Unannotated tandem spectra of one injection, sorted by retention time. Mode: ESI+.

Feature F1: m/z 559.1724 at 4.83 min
117.0899 (531), 144.0331 (544), 175.1280 (569), 177.1144 (455), 179.8185 (405), 184.0980 (455), 193.8790 (443), 201.1288 (519), 215.1307 (519), 243.9442 (455), 271.1454 (417), 298.3454 (569), 299.0618 (999), 300.0700 (544), 301.1745 (557), 303.2505 (405), 335.1371 (506), 358.9752 (873), 362.3090 (443), 362.9040 (531), 425.9854 (443), 456.1224 (417), 484.4203 (480), 491.4634 (544), 522.2800 (544), 523.5543 (430), 526.3543 (417), 557.6420 (582)

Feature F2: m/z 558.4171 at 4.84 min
134.9626 (382), 153.0979 (606), 155.0174 (550), 172.9958 (191), 185.0931 (494), 189.0540 (393), 190.9194 (539), 207.8197 (123), 250.1790 (303), 264.2289 (393), 268.9540 (438), 282.8882 (56), 283.0824 (292), 283.1226 (471), 299.0647 (999), 300.0702 (561), 304.8887 (326), 304.9547 (270), 344.7367 (382), 394.6845 (539), 399.8695 (427), 402.9200 (314), 430.8341 (449), 467.8610 (449), 469.1664 (505), 509.1365 (348)

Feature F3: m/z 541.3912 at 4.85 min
111.0825 (380), 123.0918 (450), 171.0587 (340), 177.9257 (480), 210.1357 (460), 224.9018 (410), 227.9326 (539), 230.9716 (470), 242.9099 (290), 243.9160 (629), 255.1521 (390), 282.1653 (320), 283.0956 (999), 284.0939 (440), 295.8848 (350), 303.2815 (529), 319.9300 (340), 357.9989 (450), 365.9509 (280), 375.9095 (460), 395.4873 (559), 402.2208 (290), 432.7817 (430), 441.4871 (400), 442.4997 (509), 451.4963 (320), 452.0040 (599), 453.9372 (270)

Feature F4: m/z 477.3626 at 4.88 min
128.0430 (239), 199.9817 (25), 211.0400 (199), 221.1450 (149), 250.1758 (999), 250.8186 (104), 252.8242 (80), 258.8825 (109), 279.0483 (194), 283.0623 (234), 287.1725 (169), 291.1968 (234), 293.1905 (204), 296.8656 (134), 303.0739 (239), 304.9756 (149), 333.9032 (134), 339.2232 (169), 369.1451 (99), 407.0054 (179), 420.2375 (154), 432.2896 (139), 475.2865 (219)

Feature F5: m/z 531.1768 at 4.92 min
95.9729 (163), 111.8790 (242), 135.9865 (129), 152.9944 (144), 153.0929 (189), 164.2096 (125), 208.9229 (136), 249.0343 (166), 250.1600 (170), 255.1064 (136), 258.9144 (151), 274.2480 (140), 277.0846 (999), 277.2159 (163), 278.0890 (185), 279.1046 (129), 279.9398 (132), 293.0404 (151), 295.1025 (382), 311.0428 (110), 328.1741 (125), 342.2687 (155), 342.9024 (106), 404.0593 (110), 429.1335 (129), 436.8783 (121), 471.3026 (114), 529.3799 (114)

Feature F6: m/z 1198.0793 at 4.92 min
103.0338 (126), 129.9894 (106), 135.0017 (136), 233.1426 (146), 277.0790 (249), 283.0923 (136), 295.0848 (179), 434.8630 (156), 459.0259 (139), 514.1019 (106), 553.1712 (202), 616.8761 (126), 632.7662 (113), 685.9581 (103), 696.7805 (113), 779.9590 (113), 815.7969 (110), 842.9131 (176), 848.2724 (153), 878.6835 (116), 880.7496 (133), 885.7419 (103), 899.7526 (106), 943.9976 (999), 944.9874 (521), 945.9727 (113), 946.0156 (229), 946.9953 (106)

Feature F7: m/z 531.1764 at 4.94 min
105.0294 (114), 119.0449 (114), 129.0720 (137), 174.1391 (114), 205.0487 (117), 210.9330 (108), 212.9090 (114), 251.0234 (114), 251.8408 (122), 253.9901 (137), 255.1039 (140), 256.1102 (119), 274.0602 (125), 274.0833 (96), 275.0793 (143), 277.0304 (117), 277.0852 (999), 277.1993 (114), 278.0876 (350), 278.2242 (99), 283.0656 (157), 296.0670 (108), 311.0499 (137), 312.0652 (117), 329.0763 (102), 423.3398 (122), 527.3182 (143), 528.3440 (96)

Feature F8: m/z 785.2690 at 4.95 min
176.2228 (26), 191.9246 (31), 201.2163 (29), 213.9762 (31), 224.9318 (32), 255.0931 (27), 255.1491 (26), 274.0686 (37), 275.7285 (26), 276.7555 (48), 276.9509 (39), 277.0836 (999), 277.1700 (34), 278.0892 (246), 280.0865 (27), 295.0944 (185), 311.0606 (29), 373.1942 (35), 401.1200 (29), 449.1399 (27), 462.5037 (29), 484.3479 (36), 526.7151 (27), 527.3271 (57), 528.3335 (133), 529.3268 (37), 529.3450 (36), 529.3547 (49)

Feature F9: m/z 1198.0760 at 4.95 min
107.9643 (388), 156.9862 (328), 207.9374 (380), 219.1516 (403), 232.9999 (283), 234.1101 (268), 268.1907 (343), 277.0818 (716), 311.0605 (298), 327.0755 (276), 331.0687 (276), 335.0315 (298), 443.0654 (336), 455.8504 (291), 473.1972 (343), 527.0349 (306), 527.3372 (268), 617.9050 (336), 618.3107 (283), 632.2158 (283), 634.2993 (261), 686.8500 (358), 782.7466 (320), 919.2059 (380), 943.9871 (999), 944.2414 (306), 945.0027 (440), 1136.6179 (336)

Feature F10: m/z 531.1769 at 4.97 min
151.1096 (66), 189.1552 (64), 190.1365 (72), 200.1449 (66), 213.0194 (73), 214.9964 (66), 219.1781 (64), 220.1811 (66), 248.1620 (67), 249.0219 (61), 268.2103 (64), 277.0843 (999), 278.0908 (161), 278.3504 (72), 293.0460 (130), 295.0976 (157), 297.9604 (66), 303.1569 (87), 311.0254 (61), 317.7587 (79), 329.0618 (67), 408.2350 (70), 436.1757 (64), 466.3292 (103), 484.3504 (90), 528.3375 (147), 528.3723 (93), 529.3301 (97)

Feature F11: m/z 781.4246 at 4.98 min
142.8555 (36), 217.2054 (36), 255.0990 (140), 273.9811 (36), 277.0837 (684), 278.0853 (65), 280.1531 (44), 295.0937 (79), 296.0910 (44), 327.0503 (36), 329.0763 (35), 384.2367 (42), 410.1219 (49), 465.3303 (64), 466.3478 (58), 472.9851 (36), 483.3439 (167), 484.3456 (87), 509.3265 (42), 511.3259 (36), 527.3362 (999), 528.3388 (296), 529.3346 (62), 543.3081 (47), 544.2902 (36), 545.3459 (85), 569.3304 (38), 602.8682 (36)

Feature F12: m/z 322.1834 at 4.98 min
109.1028 (314), 119.0862 (411), 123.0654 (427), 130.0076 (379), 130.1120 (362), 134.0670 (338), 145.8902 (459), 147.0392 (403), 182.0781 (314), 187.1568 (370), 189.0512 (314), 190.9332 (443), 194.0758 (814), 209.0812 (354), 210.0609 (427), 213.0804 (370), 223.1395 (781), 224.1296 (491), 230.1317 (419), 232.1537 (435), 239.1249 (362), 241.1420 (459), 255.1015 (395), 265.0811 (669), 267.1082 (999), 268.1028 (846), 279.0981 (354), 281.0300 (443)

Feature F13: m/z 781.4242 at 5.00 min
107.9707 (234), 119.1405 (255), 177.1647 (244), 188.2338 (202), 189.1607 (202), 204.1917 (197), 205.1855 (287), 255.1060 (218), 277.0807 (473), 279.1513 (234), 368.7091 (303), 389.3253 (202), 422.4639 (202), 443.3504 (223), 443.9247 (244), 462.3111 (260), 464.2946 (292), 483.3437 (516), 521.1752 (207), 527.3331 (999), 528.3145 (383), 528.3456 (383), 616.5353 (207), 637.9337 (218), 694.9799 (223), 698.2000 (234), 702.7037 (218), 741.6652 (298)

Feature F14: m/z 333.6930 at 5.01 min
107.0914 (191), 113.0526 (199), 119.0842 (191), 123.0161 (261), 139.1262 (211), 141.0238 (320), 144.0617 (226), 145.1089 (297), 146.0658 (199), 156.1022 (219), 160.0962 (258), 167.9983 (211), 169.2130 (219), 175.0833 (215), 179.0959 (203), 199.0651 (261), 199.1141 (219), 202.1123 (230), 208.1227 (230), 223.1401 (999), 224.9955 (203), 231.1378 (238), 232.1451 (640), 235.7911 (258), 240.1509 (476), 241.1516 (414), 243.1645 (219), 328.7730 (203)

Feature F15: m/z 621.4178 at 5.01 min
176.0538 (42), 218.1510 (52), 234.0553 (53), 257.1911 (44), 260.0526 (64), 267.1976 (50), 281.1701 (44), 297.7578 (41), 307.1483 (43), 314.8844 (46), 320.9670 (44), 354.9704 (49), 370.8103 (48), 408.9833 (41), 421.7688 (53), 429.2904 (42), 433.9215 (50), 487.3378 (42), 498.7397 (42), 523.2584 (55), 524.0145 (40), 527.0623 (46), 545.3448 (42), 560.7147 (43), 581.2889 (46), 589.3351 (40), 614.8019 (48), 621.4163 (999)

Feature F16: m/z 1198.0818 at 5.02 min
131.0103 (263), 172.0390 (245), 203.0670 (194), 256.1006 (251), 283.0908 (257), 301.0778 (263), 407.1499 (223), 470.0204 (194), 527.3442 (205), 549.3110 (234), 702.9940 (274), 734.7759 (205), 753.8237 (188), 768.3192 (263), 783.2368 (205), 880.8504 (200), 915.8540 (228), 943.9794 (999), 945.0030 (451), 945.9425 (200), 975.3670 (194), 989.3403 (211), 1027.2711 (263), 1032.2208 (251), 1037.0864 (205), 1042.0404 (223), 1059.6216 (188), 1139.1425 (188)

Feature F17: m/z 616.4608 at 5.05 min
189.0868 (999), 284.8667 (491), 292.8941 (626), 311.2536 (694), 313.1069 (711), 325.7774 (390), 335.2174 (762), 345.9462 (593), 366.8967 (525), 378.2520 (576), 379.8330 (728), 384.4553 (863), 392.2802 (406), 396.1173 (576), 415.1000 (542), 428.8411 (525), 452.8002 (406), 459.1924 (508), 472.8164 (847), 477.0107 (390), 496.9190 (677), 544.6246 (847), 555.3273 (576), 573.3409 (542), 580.5598 (576), 604.8442 (406), 610.1079 (406), 613.3569 (457)

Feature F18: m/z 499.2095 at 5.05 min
148.0450 (248), 161.0597 (271), 171.1344 (294), 173.0927 (325), 177.0561 (403), 187.0687 (108), 200.0323 (333), 205.0800 (775), 245.0905 (380), 246.0751 (341), 262.1077 (449), 263.1135 (225), 266.0926 (418), 278.0616 (139), 279.9034 (263), 315.1494 (294), 322.9134 (318), 342.2358 (256), 356.1900 (999), 357.1816 (279), 366.8123 (101), 371.1669 (256), 402.8761 (85), 439.8664 (248), 449.9882 (232)

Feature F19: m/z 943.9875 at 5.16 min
133.9817 (676), 158.9600 (492), 206.7709 (753), 289.0779 (645), 307.9511 (569), 323.1709 (630), 365.6505 (553), 446.1291 (476), 448.5032 (707), 458.9152 (400), 551.8900 (522), 557.0922 (768), 604.1053 (461), 629.8410 (599), 632.8466 (507), 649.6700 (676), 656.0166 (430), 670.3267 (507), 678.7318 (430), 680.0651 (430), 693.7370 (630), 714.1409 (400), 719.1387 (507), 751.6722 (676), 790.7801 (476), 846.6389 (461), 890.0361 (384), 943.9812 (999)

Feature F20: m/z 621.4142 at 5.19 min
106.8526 (162), 111.0448 (115), 111.0867 (165), 161.0192 (108), 172.0415 (93), 376.8209 (90), 384.4355 (83), 394.8346 (90), 397.7666 (108), 398.2590 (162), 411.0424 (144), 429.9543 (101), 461.7932 (79), 469.8604 (158), 473.1667 (50), 499.1439 (111), 507.5117 (162), 521.0886 (101), 530.7009 (104), 540.8869 (162), 551.1044 (50), 556.1621 (129), 557.4630 (144), 563.1259 (115), 565.1066 (140), 618.7460 (75), 619.4055 (999), 621.4230 (388)

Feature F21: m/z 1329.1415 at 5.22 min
147.0006 (90), 150.0057 (74), 199.9197 (64), 346.6980 (88), 365.0987 (59), 366.1948 (90), 386.1624 (72), 408.1442 (999), 409.1351 (183), 410.1429 (61), 515.1133 (64), 561.1111 (77), 678.0991 (56), 797.1788 (58), 816.2972 (58), 837.2565 (56), 869.0260 (75), 889.2047 (88), 920.9444 (58), 940.0931 (63), 943.9553 (104), 1026.1165 (84), 1037.5476 (67), 1079.6895 (88), 1101.1279 (64), 1135.7120 (59), 1163.2294 (74), 1232.0872 (64)

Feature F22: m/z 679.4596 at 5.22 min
105.0294 (182), 265.0383 (86), 273.1778 (175), 293.1665 (111), 294.1727 (125), 294.9105 (139), 295.1184 (132), 295.1669 (125), 295.2387 (139), 296.2348 (114), 318.1633 (78), 320.8707 (96), 408.1466 (125), 424.0854 (189), 426.1331 (103), 430.1333 (150), 456.1733 (78), 462.1184 (168), 487.3201 (114), 509.0735 (96), 568.0108 (82), 587.3411 (118), 597.9570 (150), 602.0815 (125), 672.7712 (93), 674.4501 (96), 677.6741 (89), 679.4582 (999)

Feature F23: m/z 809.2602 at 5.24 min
135.0464 (177), 173.2105 (167), 303.7949 (164), 321.0668 (128), 322.0591 (138), 362.0097 (138), 371.8305 (134), 408.1322 (265), 422.1081 (177), 423.1004 (233), 424.1090 (999), 424.7661 (131), 425.1111 (341), 426.2606 (193), 431.1191 (164), 433.1234 (170), 442.1172 (495), 443.1107 (128), 460.1241 (275), 468.0504 (141), 586.0829 (144), 609.0862 (128), 617.6774 (141), 618.1771 (183), 670.1462 (131), 671.1514 (147), 689.1993 (144), 729.1272 (147)

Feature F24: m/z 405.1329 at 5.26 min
121.0652 (999), 122.0665 (352), 191.0708 (90), 209.0743 (81), 222.9483 (81), 233.0030 (92), 236.9540 (83), 241.0210 (90), 242.9816 (83), 246.9878 (70), 247.0354 (72), 248.0305 (77), 248.9749 (83), 249.9746 (74), 265.0421 (77), 266.0407 (81), 277.0438 (70), 280.1000 (76), 295.0425 (166), 296.0534 (76), 301.0510 (77), 321.9699 (72), 323.1209 (74), 324.0447 (72), 341.0674 (146), 354.0187 (95), 366.0770 (83), 368.0523 (74)

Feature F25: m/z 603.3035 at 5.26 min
121.0674 (213), 138.0953 (227), 140.1063 (342), 149.0226 (231), 155.9208 (204), 158.1215 (227), 180.1042 (213), 199.1130 (236), 210.1677 (278), 253.0838 (180), 261.1034 (227), 267.1008 (282), 268.0898 (208), 279.1013 (310), 280.1866 (185), 307.0945 (296), 324.1218 (999), 328.7335 (245), 337.1167 (180), 418.2057 (736), 419.2085 (647), 420.1968 (199), 445.1981 (282), 445.2259 (333), 504.1953 (199), 520.1375 (204), 553.3406 (240), 566.0775 (180)

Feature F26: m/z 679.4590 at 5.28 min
121.0632 (30), 163.1097 (24), 197.0513 (30), 267.1716 (30), 273.8100 (32), 275.3403 (26), 279.0942 (23), 280.1100 (30), 297.1675 (24), 342.3390 (25), 346.8057 (27), 418.2042 (64), 419.2081 (24), 487.1842 (36), 502.1491 (30), 506.1277 (28), 509.1682 (26), 524.1786 (29), 536.1583 (26), 538.1732 (28), 539.1577 (24), 539.2501 (26), 542.1519 (27), 584.1430 (26), 586.5459 (27), 644.0969 (24), 672.4620 (24), 679.4597 (999)

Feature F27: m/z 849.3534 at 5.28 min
95.0851 (75), 121.0617 (39), 176.0169 (53), 267.1004 (39), 269.3329 (40), 279.1024 (169), 280.1035 (39), 289.0171 (43), 296.7113 (39), 307.0923 (64), 308.0910 (42), 324.1210 (270), 325.1302 (67), 331.1238 (48), 336.1229 (131), 337.1297 (52), 367.2547 (39), 387.1953 (40), 401.2599 (38), 407.9859 (38), 418.2022 (999), 419.2032 (254), 420.2121 (44), 446.1946 (115), 447.1972 (54), 464.2044 (54), 536.1348 (39), 808.0093 (152)

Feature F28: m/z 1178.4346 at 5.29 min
178.0693 (100), 279.1130 (100), 291.1013 (94), 324.1166 (100), 388.3992 (90), 408.1397 (673), 409.1425 (344), 409.1700 (162), 418.2044 (999), 419.2062 (426), 446.1951 (210), 447.2002 (120), 464.2046 (128), 483.1908 (270), 486.1907 (262), 502.1547 (192), 503.1574 (96), 508.1817 (156), 520.1655 (124), 536.3469 (112), 538.1775 (420), 539.1924 (134), 951.3508 (124), 965.3524 (440), 966.3551 (256), 967.3431 (102), 967.3556 (126), 968.3662 (100)

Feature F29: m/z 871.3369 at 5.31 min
171.0406 (81), 243.0746 (90), 292.0397 (85), 340.8528 (79), 373.2366 (72), 384.2875 (63), 406.2830 (79), 407.3187 (90), 409.1778 (70), 411.1276 (87), 413.0508 (68), 485.1523 (63), 486.1859 (999), 487.0875 (81), 487.1927 (234), 488.1946 (68), 494.6721 (116), 508.1877 (92), 520.1611 (101), 531.8482 (94), 539.1807 (90), 549.1208 (77), 568.0016 (83), 722.5374 (70), 732.1940 (70), 734.2420 (68), 846.3552 (70), 869.5749 (79)

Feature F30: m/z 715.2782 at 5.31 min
112.1129 (105), 124.1167 (118), 133.9979 (89), 207.0573 (112), 267.1001 (126), 279.1080 (143), 291.1153 (157), 324.1221 (196), 325.1216 (157), 328.1635 (91), 329.2136 (110), 336.1279 (161), 337.1260 (157), 416.7034 (93), 418.2051 (999), 419.1998 (254), 421.4706 (91), 457.2539 (101), 486.1909 (145), 492.1698 (101), 502.1574 (496), 503.1916 (93), 520.1678 (602), 521.1642 (223), 521.3571 (103), 538.1769 (575), 539.1909 (215), 577.1743 (89)

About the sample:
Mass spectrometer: maXis
Material: natural product library compound MLS001075552
Method: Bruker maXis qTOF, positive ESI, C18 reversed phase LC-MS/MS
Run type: standard
Title: NIH Natural Products Library
